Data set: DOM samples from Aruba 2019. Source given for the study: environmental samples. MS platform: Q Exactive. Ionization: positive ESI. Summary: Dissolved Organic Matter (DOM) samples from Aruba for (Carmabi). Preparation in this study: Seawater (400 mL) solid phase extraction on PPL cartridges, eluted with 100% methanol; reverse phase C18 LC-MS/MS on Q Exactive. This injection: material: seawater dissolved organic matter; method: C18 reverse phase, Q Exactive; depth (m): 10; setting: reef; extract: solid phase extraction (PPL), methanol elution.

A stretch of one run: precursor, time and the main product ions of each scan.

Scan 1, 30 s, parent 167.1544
83.0610[1.13] | 84.9603[100.00] | 102.9706[26.25] | 107.0857[1.22] | 120.9810[14.21] | 121.0650[1.24] | 125.0709[3.21] | 125.9865[2.32] | 126.1276[1.08] | 138.9915[1.29] | 139.1228[2.09] | 143.9967[5.72] | 167.1543[71.63]

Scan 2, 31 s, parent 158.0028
78.9976[20.21] | 88.9908[1.50] | 97.0081[59.52] | 98.0970[1.77] | 100.0247[1.35] | 102.0223[4.11] | 106.9923[86.47] | 125.0027[100.00] | 128.0198[1.58] | 130.0080[1.42] | 130.0168[7.47] | 134.9991[1.51] | 148.0184[1.15] | 158.0029[2.71]

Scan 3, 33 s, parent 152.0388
83.0148[11.91] | 87.9937[10.14] | 100.0246[15.78] | 101.0256[52.83] | 105.0034[11.60] | 106.0043[29.47] | 111.0098[18.14] | 128.0192[18.03] | 128.9954[7.98] | 129.0204[100.00] | 130.9972[9.24] | 131.9959[7.51] | 140.0024[14.59] | 141.0012[10.72]

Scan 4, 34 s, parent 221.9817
100.0248[22.96] | 101.0256[33.03] | 105.0036[16.31] | 128.0194[89.36] | 179.9816[16.11] | 180.9822[100.00] | 192.9955[15.86] | 197.9918[12.96] | 198.9260[91.60] | 198.9667[17.08] | 198.9928[88.53] | 216.9364[64.40] | 216.9772[14.62] | 221.9829[30.22]

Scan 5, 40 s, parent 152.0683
83.0149[10.21] | 86.0606[8.36] | 87.9939[12.10] | 100.0247[16.48] | 101.0255[52.20] | 105.0036[11.90] | 106.0043[29.74] | 107.9602[23.23] | 111.0098[13.27] | 119.0360[8.35] | 128.0194[20.62] | 129.0204[100.00] | 147.0308[8.87] | 152.0682[33.37]

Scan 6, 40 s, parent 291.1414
80.9484[9.22] | 82.9455[2.92] | 96.9222[1.91] | 128.0194[4.23] | 164.9205[15.32] | 222.8791[3.09] | 222.9405[3.32] | 244.8739[2.04] | 244.9019[1.98] | 259.1151[22.78] | 262.8835[2.09] | 273.1241[1.80] | 273.1580[1.74] | 291.1411[100.00]

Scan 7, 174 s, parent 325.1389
124.0759[56.00] | 136.0758[18.77] | 173.0961[20.08] | 201.0916[17.18] | 261.1209[23.56] | 262.1066[29.20] | 265.1182[15.24] | 279.1339[36.61] | 280.1175[21.51] | 289.1150[25.57] | 290.1019[20.46] | 307.1289[97.66] | 308.1143[35.47] | 325.1380[100.00]

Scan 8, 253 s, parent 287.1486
79.0547[21.44] | 81.0704[25.44] | 107.0496[33.76] | 111.0444[30.27] | 113.0600[46.75] | 125.0599[92.14] | 153.0547[100.00] | 165.0912[19.08] | 167.0706[18.68] | 169.0860[95.90] | 211.0961[34.18] | 242.1748[29.42] | 269.1382[54.79] | 287.1454[72.51]

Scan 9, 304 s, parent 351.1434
157.1008[23.46] | 165.0911[22.53] | 171.1166[21.59] | 227.1068[23.68] | 241.1223[22.08] | 259.1327[22.47] | 269.1519[21.02] | 287.1281[38.70] | 305.1385[24.32] | 315.1226[24.00] | 315.1594[24.62] | 333.1331[45.56] | 333.1699[28.96] | 351.1418[100.00]

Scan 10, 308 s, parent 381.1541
157.1014[24.23] | 171.1169[25.66] | 215.1064[26.46] | 229.1220[28.37] | 257.1186[25.12] | 271.1332[31.30] | 299.1280[35.96] | 299.1649[25.98] | 317.1389[52.44] | 345.1321[35.94] | 345.1692[30.57] | 363.1399[47.31] | 363.1838[31.03] | 381.1525[100.00]

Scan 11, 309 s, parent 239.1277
93.0704[37.82] | 107.0858[32.20] | 109.0651[49.98] | 111.0807[100.00] | 133.1012[39.43] | 139.0754[59.77] | 161.0961[33.54] | 165.1274[33.57] | 175.1117[50.29] | 179.1067[53.76] | 193.1223[85.06] | 203.1065[36.06] | 221.1169[68.51] | 239.1259[66.11]

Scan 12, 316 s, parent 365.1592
107.0858[16.15] | 134.0966[18.97] | 145.1014[17.76] | 157.1010[19.75] | 241.1218[23.66] | 255.1372[29.17] | 259.1324[18.46] | 273.1483[20.39] | 283.1331[24.13] | 301.1436[41.67] | 319.1542[25.32] | 329.1390[27.22] | 347.1500[45.36] | 365.1574[100.00]

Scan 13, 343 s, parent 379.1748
109.0653[13.05] | 157.1015[16.71] | 227.1073[14.67] | 227.1436[15.21] | 255.1372[18.49] | 269.1527[14.89] | 273.1484[16.82] | 297.1484[23.44] | 315.1592[35.28] | 333.1702[19.76] | 343.1540[27.54] | 361.1253[17.27] | 361.1647[40.94] | 379.1734[100.00]

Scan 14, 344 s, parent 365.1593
119.0858[18.25] | 145.1016[15.94] | 159.1176[16.06] | 171.1166[16.10] | 241.1226[16.14] | 255.1379[16.33] | 283.1329[20.74] | 301.1434[37.18] | 319.1544[27.37] | 329.1383[19.91] | 329.1758[23.71] | 347.1486[41.24] | 347.1850[21.01] | 365.1572[100.00]

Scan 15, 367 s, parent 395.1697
93.0704[42.76] | 105.0703[40.00] | 119.0857[57.16] | 133.1014[48.43] | 145.1012[40.95] | 161.0964[42.91] | 171.1166[41.38] | 313.1433[70.33] | 331.1540[79.57] | 359.1480[66.70] | 359.1873[40.95] | 360.1500[57.70] | 377.1558[100.00] | 377.1987[56.20]

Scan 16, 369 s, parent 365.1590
107.0860[22.65] | 145.1010[25.95] | 157.1011[19.61] | 159.1169[22.73] | 171.1172[20.31] | 273.1484[19.57] | 283.1697[24.05] | 301.1433[33.65] | 319.1541[25.35] | 329.1372[27.08] | 329.1745[30.78] | 347.1476[37.37] | 347.1820[33.62] | 365.1569[100.00]

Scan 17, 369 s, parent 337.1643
119.0856[23.50] | 133.1012[17.54] | 145.1012[19.02] | 157.1011[16.46] | 171.1169[17.74] | 231.1375[18.13] | 245.1536[19.67] | 255.1382[21.59] | 273.1490[34.35] | 291.1598[19.17] | 301.1433[29.44] | 301.1801[19.93] | 319.1541[38.77] | 337.1628[100.00]

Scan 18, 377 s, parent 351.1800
107.0860[17.60] | 119.0857[15.84] | 121.1014[15.81] | 157.1013[17.63] | 185.1326[15.99] | 245.1539[16.13] | 269.1544[22.19] | 287.1647[35.35] | 305.1381[15.32] | 305.1749[16.88] | 315.1593[32.47] | 333.1327[19.14] | 333.1699[40.01] | 351.1785[100.00]

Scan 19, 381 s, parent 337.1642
105.0704[11.32] | 119.0858[11.94] | 157.1015[12.79] | 171.1167[9.75] | 213.1275[10.40] | 245.1543[11.69] | 255.1383[10.85] | 273.1489[20.70] | 291.1588[13.31] | 301.1436[17.82] | 301.1797[10.30] | 319.1546[31.84] | 319.1916[11.94] | 337.1631[100.00]

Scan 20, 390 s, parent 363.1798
105.0705[10.64] | 107.0860[11.36] | 119.0860[11.83] | 133.1015[12.26] | 175.1113[11.82] | 253.1593[13.27] | 257.1535[12.00] | 271.1694[18.93] | 285.1501[11.99] | 299.1649[22.20] | 317.1746[12.43] | 327.1593[22.49] | 345.1699[30.10] | 363.1785[100.00]

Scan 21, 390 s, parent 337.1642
121.1017[17.40] | 133.1017[17.46] | 145.1013[19.74] | 159.1167[19.49] | 171.1171[21.56] | 213.1275[22.64] | 245.1546[26.49] | 273.1490[33.54] | 291.1590[21.67] | 301.1435[25.29] | 301.1799[20.43] | 319.1543[37.50] | 319.1914[21.59] | 337.1630[100.00]

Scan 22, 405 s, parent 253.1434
95.0862[46.80] | 107.0858[71.39] | 109.0651[50.15] | 123.0806[70.21] | 133.1012[52.10] | 147.1168[51.17] | 155.0703[51.86] | 175.1120[80.37] | 189.1277[50.73] | 193.1223[74.95] | 207.1380[86.08] | 217.1226[66.50] | 235.1328[100.00] | 253.1419[96.34]

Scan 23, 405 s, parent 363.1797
81.0705[8.95] | 105.0707[8.69] | 107.0860[9.70] | 119.0860[11.43] | 145.1017[9.25] | 169.1015[8.62] | 271.1697[8.62] | 285.1482[9.64] | 299.1646[19.04] | 301.1798[9.05] | 317.1754[14.21] | 327.1595[13.01] | 345.1701[38.16] | 363.1786[100.00]

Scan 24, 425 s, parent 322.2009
99.0445[14.69] | 113.0601[17.35] | 119.0859[14.45] | 121.0648[39.86] | 124.0758[25.22] | 139.1115[21.34] | 157.1224[16.14] | 176.0705[78.95] | 189.1479[24.24] | 220.1340[17.14] | 287.1639[21.45] | 304.1907[100.00] | 305.1387[25.70] | 305.1746[18.49]

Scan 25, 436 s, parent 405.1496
157.1013[4.38] | 159.0805[6.86] | 161.0961[2.64] | 185.0962[48.58] | 188.0831[2.03] | 203.1067[100.00] | 215.1065[3.29] | 215.1277[2.66] | 252.1508[2.19] | 267.1743[12.62] | 277.1024[3.64] | 285.1848[3.65] | 387.2167[32.25] | 405.1477[15.92]

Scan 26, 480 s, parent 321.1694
91.0550[14.73] | 97.0653[19.97] | 101.0603[22.38] | 107.0861[13.83] | 109.1016[13.83] | 121.1016[13.20] | 134.0969[12.46] | 149.0232[61.28] | 229.1592[15.87] | 235.0966[18.53] | 275.1645[14.32] | 303.1588[27.47] | 303.1953[17.61] | 321.1683[100.00]

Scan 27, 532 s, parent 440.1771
89.0603[5.26] | 133.0861[3.08] | 239.1493[2.16] | 268.9783[7.41] | 284.0269[2.59] | 285.0095[21.04] | 303.0211[3.98] | 308.0625[2.34] | 324.0932[26.37] | 342.1027[2.71] | 364.1249[11.51] | 382.1352[100.00] | 405.3203[2.48] | 440.1765[19.24]

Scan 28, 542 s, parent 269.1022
85.1017[1.32] | 91.0547[4.06] | 95.0861[1.77] | 109.1013[1.41] | 121.1015[1.79] | 151.0241[10.26] | 169.0347[20.34] | 199.0247[1.40] | 227.0553[26.76] | 245.0660[100.00] | 246.0673[1.36] | 247.0453[5.85] | 251.1636[1.95] | 269.1011[1.74]

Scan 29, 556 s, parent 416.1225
91.0579[13.60] | 250.0747[6.38] | 266.0158[2.46] | 282.0453[2.71] | 284.0258[9.84] | 285.0096[1.81] | 292.0304[1.98] | 308.0618[7.18] | 324.0934[100.00] | 324.9867[2.92] | 342.9973[4.37] | 359.0284[18.82] | 398.1122[29.25] | 416.1228[11.33]

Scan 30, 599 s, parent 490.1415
91.0582[3.02] | 92.0530[2.72] | 116.0893[2.71] | 134.0997[2.05] | 174.0767[3.55] | 226.0383[2.41] | 250.0747[11.65] | 324.0932[10.99] | 343.9923[2.09] | 382.0823[2.24] | 398.1131[2.40] | 456.1006[2.07] | 458.0792[2.38] | 472.1310[100.00]

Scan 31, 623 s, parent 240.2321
81.0705[3.47] | 83.0861[6.81] | 88.0762[7.62] | 95.0863[3.79] | 96.0814[8.45] | 100.1125[42.72] | 102.0918[4.18] | 124.1205[5.11] | 126.1280[13.38] | 158.1540[83.94] | 167.1545[18.25] | 170.8420[4.08] | 199.2528[3.20] | 240.2310[100.00]

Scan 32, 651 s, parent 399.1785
95.0859[0.67] | 142.9387[15.60] | 199.0731[1.51] | 315.1566[1.86] | 319.2219[2.87] | 399.1783[100.00]

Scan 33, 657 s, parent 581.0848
91.0580[49.93] | 149.0450[22.63] | 167.0555[36.74] | 225.0430[16.53] | 225.0762[40.72] | 233.1543[23.19] | 243.0866[94.24] | 245.0658[22.52] | 283.0303[12.77] | 299.0624[100.00] | 344.9767[58.25] | 359.0227[16.92] | 359.0658[27.83] | 415.0365[35.64]

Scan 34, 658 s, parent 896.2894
91.0579[30.86] | 149.0449[19.82] | 167.0555[22.64] | 225.0429[21.94] | 239.0946[15.00] | 281.0509[14.16] | 285.0107[9.12] | 299.0620[100.00] | 299.0951[25.22] | 344.9762[13.79] | 355.0699[12.46] | 359.0280[33.76] | 415.0365[11.22] | 429.0892[12.27]

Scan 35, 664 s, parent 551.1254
75.0268[1.52] | 91.0579[59.77] | 93.0371[2.34] | 114.0736[3.17] | 169.0679[3.97] | 326.9642[4.26] | 344.9763[100.00] | 362.9872[1.46] | 367.9919[2.35] | 399.0050[2.34] | 415.0365[55.57] | 433.0468[5.62] | 493.0479[1.26]

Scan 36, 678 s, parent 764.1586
91.0579[92.09] | 149.0452[17.74] | 167.0553[29.44] | 223.0636[100.00] | 225.0430[72.22] | 227.0221[18.48] | 285.0100[35.30] | 299.0616[84.03] | 344.9763[72.95] | 355.0692[63.43] | 400.9842[17.57] | 415.0371[97.51] | 418.9954[90.23] | 489.0554[83.11]

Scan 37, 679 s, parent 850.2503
91.0579[79.00] | 149.0449[16.65] | 167.0553[22.96] | 223.0636[21.53] | 225.0428[29.71] | 268.9782[19.95] | 285.0095[68.02] | 299.0615[72.95] | 303.0205[13.29] | 355.0698[100.00] | 359.0283[59.96] | 371.1011[19.47] | 373.0805[13.73] | 429.0885[18.14]

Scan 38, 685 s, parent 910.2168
91.0578[100.00] | 149.0450[48.32] | 167.0555[61.62] | 223.0633[21.28] | 225.0429[24.07] | 239.0953[21.85] | 285.0094[30.69] | 299.0616[74.17] | 344.9757[33.30] | 355.0697[54.05] | 359.0276[51.51] | 415.0367[26.98] | 418.9947[42.46] | 475.0035[22.80]

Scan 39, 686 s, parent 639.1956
91.0579[13.24] | 149.0449[15.53] | 167.0554[23.85] | 221.0838[2.91] | 225.0425[3.39] | 239.0945[5.67] | 281.0509[15.47] | 283.0306[6.70] | 299.0618[100.00] | 299.0922[4.83] | 344.9763[19.79] | 359.0274[10.60] | 415.0369[14.27] | 429.3186[17.79]

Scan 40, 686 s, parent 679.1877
77.8938[2.93] | 300.0621[6.37] | 301.0608[10.73] | 302.0607[12.92] | 303.0594[6.36] | 308.3775[3.53] | 674.2700[3.85] | 677.4821[3.72] | 679.1887[100.00]

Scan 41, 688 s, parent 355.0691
91.0579[100.00] | 107.0865[3.16] | 114.0737[5.40] | 268.9778[25.27] | 285.0096[82.32] | 303.0207[14.25] | 355.0696[60.69]

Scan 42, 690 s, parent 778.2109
91.0579[42.53] | 167.0553[13.09] | 223.0636[66.02] | 225.0428[44.68] | 227.0220[11.43] | 268.9781[11.32] | 281.0508[13.51] | 285.0096[41.77] | 299.0616[100.00] | 355.0699[84.28] | 359.0283[41.72] | 371.1013[13.22] | 373.0801[10.47] | 429.0887[25.27]

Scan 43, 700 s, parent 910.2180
91.0579[100.00] | 149.0449[48.83] | 167.0553[69.68] | 223.0630[23.23] | 225.0420[21.83] | 239.0941[25.39] | 285.0097[46.46] | 299.0616[66.02] | 355.0701[74.90] | 359.0286[41.16] | 400.9879[18.24] | 415.0362[23.18] | 418.9950[89.70] | 489.0579[23.67]

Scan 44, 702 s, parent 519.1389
91.0579[18.82] | 149.0451[24.29] | 167.0554[30.88] | 221.0853[4.39] | 223.0646[4.65] | 225.0442[4.71] | 239.0955[7.68] | 266.9984[4.61] | 281.0515[11.84] | 283.0302[12.27] | 299.0617[100.00] | 344.9769[25.34] | 359.0277[6.03] | 415.0354[11.24]

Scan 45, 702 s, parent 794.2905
91.0580[36.43] | 149.0450[16.41] | 167.0556[32.13] | 225.0437[11.02] | 225.0761[30.74] | 243.0867[80.37] | 245.0659[27.66] | 299.0621[100.00] | 299.0947[11.00] | 344.9763[57.13] | 359.0271[12.67] | 359.0628[22.80] | 415.0364[44.36] | 534.9703[11.18]

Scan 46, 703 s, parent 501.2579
84.9746[1.50] | 105.0696[1.66] | 119.0856[1.74] | 237.1673[2.01] | 241.8930[1.54] | 319.2982[2.46] | 334.2713[21.62] | 358.3089[2.23] | 441.3525[13.01] | 443.3517[4.45] | 463.3339[2.97] | 465.3325[2.08] | 493.6726[1.78] | 501.2568[100.00]

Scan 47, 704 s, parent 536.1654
91.0578[11.27] | 149.0447[23.21] | 167.0553[25.76] | 221.0842[4.37] | 223.0634[4.64] | 225.0427[5.63] | 239.0947[7.80] | 281.0506[17.25] | 283.0301[7.81] | 299.0614[100.00] | 344.9760[16.44] | 359.0280[8.31] | 415.0363[12.51] | 503.1068[3.53]

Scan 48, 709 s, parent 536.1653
91.0579[12.73] | 149.0449[19.04] | 167.0555[24.52] | 221.0845[2.98] | 223.0639[4.64] | 225.0425[4.43] | 239.0951[7.20] | 281.0507[13.35] | 283.0306[7.53] | 299.0616[100.00] | 344.9763[15.11] | 359.0286[9.53] | 415.0369[13.71] | 503.1052[3.69]

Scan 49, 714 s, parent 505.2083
81.0705[2.51] | 83.0860[1.82] | 91.0580[7.09] | 95.0863[2.03] | 149.0447[2.15] | 167.0559[4.46] | 167.9937[23.99] | 302.2453[100.00] | 304.2608[33.25] | 400.9861[2.00] | 402.9636[3.77] | 418.9948[13.06] | 447.2498[89.84] | 469.2324[18.01]

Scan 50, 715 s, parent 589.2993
83.9467[4.11] | 149.0449[4.95] | 167.0555[8.61] | 233.0166[5.41] | 283.0303[8.53] | 385.1773[26.03] | 442.7143[4.28] | 469.3501[12.85] | 539.1410[4.88] | 589.2994[100.00]

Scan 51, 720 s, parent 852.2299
91.0579[66.06] | 167.0556[22.57] | 223.0640[42.87] | 225.0426[32.93] | 227.0224[9.62] | 268.9792[13.95] | 281.0522[10.93] | 285.0099[43.90] | 299.0617[78.08] | 355.0703[100.00] | 359.0284[46.00] | 371.1025[14.09] | 373.0814[14.62] | 429.0885[26.22]

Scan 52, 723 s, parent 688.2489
91.0579[16.91] | 149.0450[13.20] | 167.0555[23.47] | 225.0427[4.22] | 239.0948[7.09] | 245.0661[3.21] | 281.0509[11.49] | 283.0296[5.30] | 299.0619[100.00] | 299.0920[4.59] | 344.9763[17.26] | 359.0274[9.33] | 415.0367[11.33] | 503.1075[5.78]

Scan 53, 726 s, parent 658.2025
91.0582[26.42] | 149.0449[18.24] | 167.0552[23.07] | 171.0472[12.63] | 225.0758[45.00] | 243.0867[85.69] | 245.0656[19.97] | 281.0509[12.89] | 299.0621[100.00] | 299.0948[13.64] | 344.9761[77.64] | 359.0647[32.67] | 415.0367[64.70] | 623.1636[20.96]

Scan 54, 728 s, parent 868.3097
91.0581[66.02] | 167.0552[22.12] | 169.0679[25.46] | 225.0760[38.45] | 243.0868[74.07] | 245.0658[41.02] | 268.9786[18.02] | 285.0106[44.70] | 299.0619[100.00] | 299.0956[92.38] | 344.9763[20.58] | 355.0699[59.08] | 418.9944[53.12] | 433.0808[66.85]

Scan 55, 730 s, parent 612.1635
91.0579[8.45] | 223.0637[22.62] | 225.0428[23.33] | 227.0220[6.44] | 268.9784[2.38] | 281.0511[11.82] | 283.0303[7.18] | 285.0095[8.58] | 297.0821[11.87] | 299.0616[100.00] | 303.0211[1.49] | 355.0700[27.10] | 355.1127[1.99] | 373.0808[4.01]

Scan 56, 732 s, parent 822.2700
91.0579[43.77] | 167.0554[30.03] | 223.0638[15.03] | 225.0430[100.00] | 227.0222[26.83] | 227.0548[24.60] | 239.0959[15.17] | 245.0660[92.97] | 269.1027[35.45] | 285.0107[19.04] | 299.0624[68.41] | 355.0697[51.37] | 359.0291[29.05] | 429.0897[15.27]

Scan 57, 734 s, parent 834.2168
91.0579[75.49] | 149.0446[12.35] | 167.0557[20.08] | 223.0634[26.32] | 225.0431[28.64] | 268.9787[22.35] | 285.0095[65.67] | 299.0618[97.56] | 303.0206[12.40] | 355.0699[100.00] | 359.0286[56.64] | 371.1023[21.52] | 373.0798[14.03] | 429.0888[22.12]

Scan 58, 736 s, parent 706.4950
327.0775[10.86] | 383.1406[23.52] | 439.2032[47.78] | 495.2659[100.00] | 551.3286[42.16] | 607.3912[33.30] | 663.4534[18.59]

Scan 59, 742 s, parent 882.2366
91.0580[59.23] | 149.0452[25.61] | 167.0556[35.60] | 221.0842[25.71] | 225.0432[20.73] | 239.0948[50.83] | 285.0096[16.59] | 299.0623[91.31] | 344.9767[28.44] | 355.0699[53.08] | 415.0375[42.24] | 418.9949[100.00] | 489.0552[73.73] | 534.9740[19.25]

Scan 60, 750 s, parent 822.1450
91.0579[100.00] | 149.0449[54.88] | 167.0554[85.25] | 223.0636[25.07] | 225.0431[40.04] | 239.0948[28.39] | 285.0098[15.11] | 299.0618[62.94] | 355.0703[15.05] | 418.9942[21.75] | 460.9526[35.13] | 478.9614[15.80] | 534.9722[21.66] | 549.0195[16.42]

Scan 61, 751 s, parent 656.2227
91.0579[11.87] | 149.0448[15.14] | 167.0554[21.36] | 221.0846[3.21] | 225.0431[4.23] | 239.0949[7.36] | 243.0864[2.37] | 281.0508[13.54] | 283.0299[5.38] | 299.0616[100.00] | 344.9762[18.19] | 359.0274[9.04] | 415.0366[14.22] | 503.1067[7.24]

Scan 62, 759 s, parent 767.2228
91.0580[10.03] | 93.0547[2.99] | 287.0088[6.57] | 299.0957[2.97] | 300.0612[3.46] | 301.0618[4.01] | 302.0632[4.61] | 356.0714[4.93] | 357.0673[14.18] | 358.0706[13.90] | 359.0685[8.26] | 360.0681[4.89] | 421.9913[3.33] | 767.2225[100.00]

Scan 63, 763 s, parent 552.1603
91.0579[9.42] | 149.0449[10.42] | 163.0606[2.45] | 167.0555[19.20] | 181.0705[2.60] | 237.0795[5.67] | 239.0952[5.71] | 281.0510[10.72] | 283.0303[5.82] | 299.0617[100.00] | 344.9765[13.12] | 359.0285[6.93] | 415.0374[8.80] | 503.1076[9.38]

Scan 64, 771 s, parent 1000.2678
91.0579[58.79] | 167.0557[14.42] | 223.0635[17.86] | 225.0429[27.81] | 268.9789[14.66] | 281.0504[10.02] | 285.0095[57.03] | 299.0614[62.35] | 303.0206[10.95] | 355.0700[100.00] | 359.0282[48.32] | 371.1010[19.13] | 373.0809[11.21] | 429.0897[17.19]

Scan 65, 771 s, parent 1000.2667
91.0579[69.78] | 149.0449[11.94] | 167.0555[15.16] | 223.0635[26.95] | 225.0426[25.95] | 268.9779[16.26] | 285.0096[61.43] | 299.0616[74.22] | 303.0206[12.30] | 355.0699[100.00] | 359.0281[60.01] | 371.1011[21.45] | 373.0804[12.30] | 429.0889[21.74]

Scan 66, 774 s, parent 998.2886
91.0579[81.59] | 149.0451[17.97] | 167.0555[24.91] | 223.0634[15.77] | 225.0430[24.77] | 268.9779[21.19] | 285.0099[66.50] | 299.0619[84.13] | 303.0206[12.77] | 355.0701[100.00] | 359.0282[79.10] | 371.1014[19.96] | 373.0806[11.38] | 429.0885[21.89]

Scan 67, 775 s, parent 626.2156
91.0579[65.48] | 167.0552[14.00] | 223.0636[48.73] | 225.0429[38.28] | 227.0227[10.24] | 268.9786[20.12] | 281.0513[10.27] | 285.0097[62.01] | 299.0617[75.20] | 355.0701[100.00] | 359.0282[38.89] | 371.1011[30.59] | 373.0809[15.50] | 429.0880[13.92]

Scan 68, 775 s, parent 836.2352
91.0579[85.21] | 149.0446[23.79] | 167.0553[30.74] | 223.0642[22.49] | 225.0428[23.46] | 227.0228[9.20] | 268.9789[14.51] | 281.0511[13.33] | 285.0094[49.29] | 299.0620[76.61] | 355.0701[100.00] | 359.0291[86.87] | 373.0800[16.39] | 429.0881[30.05]

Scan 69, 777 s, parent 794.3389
152.0622[32.40] | 153.0700[60.30] | 167.0859[19.71] | 268.9789[23.80] | 288.9684[10.84] | 345.0096[40.80] | 363.0191[12.49] | 387.0550[10.64] | 405.0109[46.66] | 421.0417[100.00] | 423.0201[59.33] | 439.0533[22.20] | 441.0314[29.86] | 463.0880[64.45]

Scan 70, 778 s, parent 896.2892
91.0580[46.31] | 149.0450[26.83] | 167.0554[34.40] | 225.0431[28.10] | 239.0946[18.35] | 245.0660[97.61] | 269.1027[33.15] | 285.0106[18.44] | 299.0621[100.00] | 299.0953[26.88] | 344.9779[18.55] | 355.0695[33.42] | 359.0286[48.00] | 429.0892[22.79]

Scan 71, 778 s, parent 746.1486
91.0579[63.87] | 149.0454[17.83] | 167.0555[20.86] | 223.0636[59.08] | 225.0433[68.41] | 227.0222[18.23] | 281.0510[14.99] | 283.0316[8.49] | 299.0619[100.00] | 344.9768[43.14] | 355.0710[11.26] | 415.0365[49.83] | 418.9952[39.09] | 489.0558[37.74]

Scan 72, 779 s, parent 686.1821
91.0579[30.66] | 223.0637[42.38] | 225.0430[38.23] | 227.0222[9.89] | 281.0511[12.13] | 283.0301[9.42] | 285.0098[26.56] | 297.0825[9.08] | 299.0617[100.00] | 355.0700[84.18] | 359.0283[14.83] | 371.1020[9.68] | 373.0804[10.31] | 429.0884[11.72]

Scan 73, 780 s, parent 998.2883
91.0579[86.87] | 149.0449[19.62] | 167.0555[26.34] | 223.0636[15.93] | 225.0430[30.05] | 268.9784[21.63] | 285.0096[73.29] | 299.0617[80.81] | 303.0202[12.14] | 355.0699[100.00] | 359.0284[78.66] | 371.1008[16.70] | 373.0806[12.57] | 429.0890[24.02]

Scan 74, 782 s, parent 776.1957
91.0579[100.00] | 149.0449[44.90] | 167.0554[60.79] | 223.0639[29.59] | 225.0425[27.22] | 237.0791[67.29] | 239.0954[36.74] | 285.0096[31.57] | 299.0617[81.49] | 344.9774[36.96] | 355.0686[41.75] | 359.0294[35.16] | 415.0396[29.96] | 418.9951[83.69]

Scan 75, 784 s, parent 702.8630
78.9297[5.51] | 90.9773[41.02] | 92.9274[5.92] | 156.0522[6.00] | 158.9639[46.70] | 226.9516[100.00] | 351.9712[8.12] | 362.9250[19.04] | 430.9153[8.36]
